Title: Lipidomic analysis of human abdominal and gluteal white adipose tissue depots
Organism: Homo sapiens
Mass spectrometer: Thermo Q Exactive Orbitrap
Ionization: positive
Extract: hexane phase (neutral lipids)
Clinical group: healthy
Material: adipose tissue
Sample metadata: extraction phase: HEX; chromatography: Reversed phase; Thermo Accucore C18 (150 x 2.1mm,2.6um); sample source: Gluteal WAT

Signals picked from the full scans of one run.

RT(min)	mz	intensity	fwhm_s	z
22.03	468.3906	3.5e5	42	-
22.08	824.6678	1.3e6	16	-
22.08	845.7011	1.2e6	18	1
22.08	863.8325	4.5e5	18	-
22.08	551.4270	4.0e5	24	-
22.08	870.7986	3.6e5	21	-
22.12	867.7455	1.6e6	18	1
22.12	941.8361	9.8e5	26	-
22.12	780.7454	8.4e5	13	1
22.12	613.5607	4.8e5	45	-
22.16	563.5408	1.1e6	18	-
22.16	959.8045	1.0e6	18	-
22.16	1006.8819	9.6e5	37	1
22.16	589.5207	7.9e5	18	-
22.16	796.7397	7.8e5	37	-
22.16	313.2741	7.8e5	55	-
22.16	535.5100	7.0e5	21	-
22.16	792.7089	4.6e5	29	-
22.16	617.5519	4.0e5	24	-
22.16	680.4814	3.7e5	13	-
22.16	355.2852	3.7e5	34	-
22.16	538.4918	2.6e5	13	-
22.21	339.2900	7.2e5	87	-
22.21	898.8227	7.0e5	10	-
22.21	791.7511	6.3e5	10	-
22.21	327.0786	5.3e5	34	-
22.21	378.2492	5.3e5	39	-
22.21	818.7258	3.9e5	31	-
22.21	570.4585	3.7e5	37	-
22.21	293.2117	3.5e5	47	-
22.21	795.7263	3.4e5	31	-
22.21	768.7097	3.1e5	18	-
22.21	283.1909	2.9e5	24	-
22.25	933.7891	1.1e6	26	-
22.25	872.8092	1.0e6	31	1
22.25	968.8639	9.3e5	26	1
22.25	813.7330	8.2e5	16	-
22.25	537.5252	5.3e5	21	-
22.25	552.4122	4.3e5	45	-
22.25	305.3040	4.0e5	18	-
